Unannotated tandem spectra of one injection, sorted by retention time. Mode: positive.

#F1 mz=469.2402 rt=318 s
183.064 [7]; 201.115 [8]; 241.103 [18]; 251.121 [6]; 252.163 [6]; 269.136 [12]; 270.139 [8]; 283.158 [10]; 287.184 [7]; 309.168 [13]; 359.175 [6]; 411.197 [9]; 414.301 [8]; 469.241 [100]

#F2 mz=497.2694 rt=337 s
89.058 [7]; 103.071 [5]; 211.087 [6]; 257.176 [8]; 314.134 [5]; 324.290 [5]; 495.256 [23]; 497.277 [100]

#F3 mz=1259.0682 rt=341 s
120.079 [11]; 129.102 [12]; 136.075 [15]; 147.077 [10]; 169.096 [12]; 230.116 [7]; 248.124 [33]; 270.143 [16]; 288.155 [14]; 398.205 [18]; 416.213 [100]; 417.217 [18]; 440.212 [24]; 441.217 [7]

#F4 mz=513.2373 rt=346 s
184.070 [7]; 227.057 [12]; 229.139 [36]; 245.068 [24]; 263.080 [47]; 285.100 [25]; 303.108 [100]; 304.121 [8]; 313.134 [9]; 331.144 [23]; 455.195 [22]; 456.194 [9]; 475.224 [7]; 513.240 [67]

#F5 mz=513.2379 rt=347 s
184.075 [17]; 229.143 [50]; 245.070 [42]; 263.080 [38]; 275.081 [30]; 285.100 [18]; 303.111 [59]; 304.113 [14]; 313.130 [22]; 331.145 [61]; 332.144 [18]; 427.169 [23]; 455.192 [27]; 513.239 [100]

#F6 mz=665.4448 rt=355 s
89.060 [3]; 117.093 [2]; 129.102 [2]; 171.105 [2]; 184.077 [2]; 195.076 [2]; 213.086 [3]; 218.085 [2]; 276.135 [2]; 314.141 [2]; 385.137 [2]; 455.206 [2]; 622.026 [5]; 665.446 [100]

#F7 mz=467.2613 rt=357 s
104.107 [8]; 124.999 [3]; 184.073 [59]; 185.077 [2]; 257.174 [3]; 285.243 [3]; 450.297 [2]; 467.261 [100]

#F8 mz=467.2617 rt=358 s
104.106 [3]; 125.000 [1]; 125.095 [1]; 171.105 [1]; 184.073 [16]; 185.077 [1]; 189.113 [1]; 211.095 [1]; 257.175 [3]; 258.180 [1]; 279.158 [1]; 285.243 [1]; 331.144 [1]; 467.262 [100]

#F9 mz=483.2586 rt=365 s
86.099 [5]; 89.062 [13]; 107.084 [5]; 133.083 [8]; 169.053 [5]; 184.075 [16]; 189.113 [11]; 257.178 [6]; 259.145 [5]; 269.141 [5]; 297.163 [9]; 313.197 [5]; 337.202 [13]; 483.257 [100]

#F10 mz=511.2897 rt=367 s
104.106 [26]; 131.102 [5]; 133.087 [7]; 162.945 [4]; 184.074 [56]; 254.996 [5]; 311.189 [8]; 311.261 [10]; 329.208 [5]; 447.180 [11]; 466.353 [5]; 476.240 [5]; 509.275 [6]; 511.290 [100]

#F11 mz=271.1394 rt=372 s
153.023 [9]; 171.033 [10]; 189.044 [36]; 191.036 [6]; 193.037 [6]; 201.046 [7]; 209.049 [21]; 215.060 [8]; 227.060 [61]; 228.064 [6]; 233.071 [7]; 245.070 [100]; 246.076 [7]; 263.080 [32]

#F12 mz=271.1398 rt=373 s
125.095 [6]; 153.024 [9]; 171.032 [13]; 189.044 [33]; 201.045 [6]; 207.054 [8]; 209.051 [21]; 227.059 [54]; 228.063 [6]; 229.146 [9]; 245.071 [100]; 246.075 [12]; 263.081 [40]; 264.084 [6]

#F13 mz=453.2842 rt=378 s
211.095 [20]; 212.107 [2]; 229.151 [3]; 239.133 [3]; 240.104 [3]; 243.162 [4]; 265.147 [4]; 265.181 [10]; 282.269 [3]; 282.285 [4]; 297.169 [17]; 298.173 [8]; 451.269 [41]; 453.282 [100]

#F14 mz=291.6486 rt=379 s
91.055 [16]; 104.105 [39]; 112.990 [17]; 124.999 [24]; 136.932 [16]; 149.012 [25]; 162.949 [28]; 172.956 [21]; 184.075 [100]; 190.965 [34]; 198.968 [12]; 210.972 [16]; 216.980 [84]; 228.979 [25]

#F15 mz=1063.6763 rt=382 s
104.107 [32]; 184.074 [61]; 483.252 [10]; 502.334 [7]; 520.344 [100]; 521.347 [27]; 522.350 [5]; 526.332 [5]; 542.328 [22]; 543.330 [8]; 544.344 [94]; 545.347 [27]; 546.351 [6]; 1063.682 [11]

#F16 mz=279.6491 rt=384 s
104.106 [71]; 112.991 [27]; 124.998 [28]; 131.000 [33]; 172.951 [25]; 184.075 [100]; 189.045 [20]; 190.962 [45]; 198.966 [25]; 216.981 [59]; 227.062 [22]; 228.980 [24]; 231.056 [37]; 245.069 [43]

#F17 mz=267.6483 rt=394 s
104.107 [50]; 125.000 [15]; 131.001 [16]; 136.930 [26]; 149.013 [18]; 154.944 [13]; 162.945 [15]; 172.954 [36]; 180.955 [18]; 184.074 [100]; 190.965 [68]; 198.968 [35]; 216.979 [62]; 228.980 [31]

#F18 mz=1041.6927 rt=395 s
104.109 [21]; 184.077 [43]; 478.334 [6]; 496.344 [100]; 497.348 [25]; 498.349 [4]; 528.351 [5]; 546.360 [94]; 547.364 [27]; 548.366 [5]; 1041.693 [18]

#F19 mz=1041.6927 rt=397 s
104.106 [29]; 184.073 [77]; 459.246 [6]; 478.336 [6]; 496.342 [100]; 497.346 [22]; 498.350 [4]; 518.325 [13]; 522.360 [14]; 528.347 [8]; 544.342 [7]; 546.358 [70]; 547.360 [20]; 1041.695 [11]

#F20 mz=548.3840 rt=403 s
104.108 [28]; 125.002 [5]; 125.097 [7]; 146.983 [6]; 184.075 [100]; 189.113 [5]; 229.145 [17]; 257.175 [15]; 343.251 [5]; 486.271 [29]; 487.275 [7]; 504.351 [9]; 513.346 [5]; 520.256 [6]

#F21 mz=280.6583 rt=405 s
104.107 [45]; 112.991 [15]; 125.001 [24]; 131.004 [20]; 136.932 [19]; 149.016 [18]; 154.943 [15]; 162.948 [24]; 172.953 [15]; 184.074 [100]; 190.966 [51]; 198.969 [19]; 216.981 [49]; 228.981 [21]

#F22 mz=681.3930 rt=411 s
133.088 [2]; 140.069 [1]; 184.077 [1]; 229.148 [4]; 257.181 [1]; 425.222 [1]; 453.253 [16]; 454.251 [3]; 467.268 [3]; 493.290 [7]; 494.286 [2]; 507.300 [1]; 679.382 [3]; 681.393 [100]

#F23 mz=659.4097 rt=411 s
157.087 [17]; 171.105 [12]; 175.099 [15]; 189.114 [45]; 211.137 [15]; 215.132 [39]; 229.146 [100]; 230.148 [13]; 239.169 [11]; 243.163 [15]; 257.178 [49]; 413.258 [20]; 471.302 [15]; 641.394 [13]

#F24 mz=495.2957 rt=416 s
104.108 [5]; 124.999 [2]; 184.075 [44]; 313.272 [2]; 478.324 [1]; 495.296 [100]

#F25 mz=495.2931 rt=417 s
104.106 [13]; 124.999 [8]; 184.073 [99]; 185.076 [3]; 258.112 [3]; 478.328 [3]; 495.295 [100]

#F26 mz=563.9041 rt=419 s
89.062 [31]; 133.089 [38]; 147.098 [81]; 177.111 [75]; 184.072 [37]; 189.112 [54]; 211.097 [27]; 229.144 [100]; 231.161 [52]; 271.188 [84]; 299.222 [27]; 339.223 [47]; 379.243 [64]; 527.355 [28]

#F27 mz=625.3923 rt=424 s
323.217 [2]; 325.232 [2]; 331.953 [1]; 393.971 [1]; 415.970 [1]; 475.998 [1]; 477.989 [2]; 540.005 [5]; 541.006 [2]; 558.017 [2]; 622.030 [31]; 623.032 [13]; 625.393 [100]

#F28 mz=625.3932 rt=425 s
325.235 [2]; 351.959 [1]; 393.971 [1]; 415.975 [1]; 475.994 [1]; 477.989 [2]; 540.006 [5]; 541.010 [1]; 558.016 [2]; 622.031 [33]; 623.032 [12]; 625.393 [100]

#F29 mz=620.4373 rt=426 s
189.113 [13]; 257.176 [22]; 285.206 [17]; 343.250 [16]; 393.973 [24]; 413.977 [16]; 415.970 [16]; 455.987 [16]; 475.994 [23]; 477.990 [34]; 499.326 [20]; 540.008 [100]; 541.374 [12]; 558.018 [37]

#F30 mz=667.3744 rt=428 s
133.087 [18]; 184.073 [25]; 189.109 [17]; 229.146 [22]; 353.192 [27]; 425.217 [78]; 426.215 [19]; 439.229 [100]; 440.233 [19]; 465.249 [23]; 467.259 [37]; 479.266 [42]; 507.294 [29]; 665.389 [35]

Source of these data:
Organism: Homo sapiens
MS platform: maXis
Material: plasma
Study: S aureus infection biomarkers
Repository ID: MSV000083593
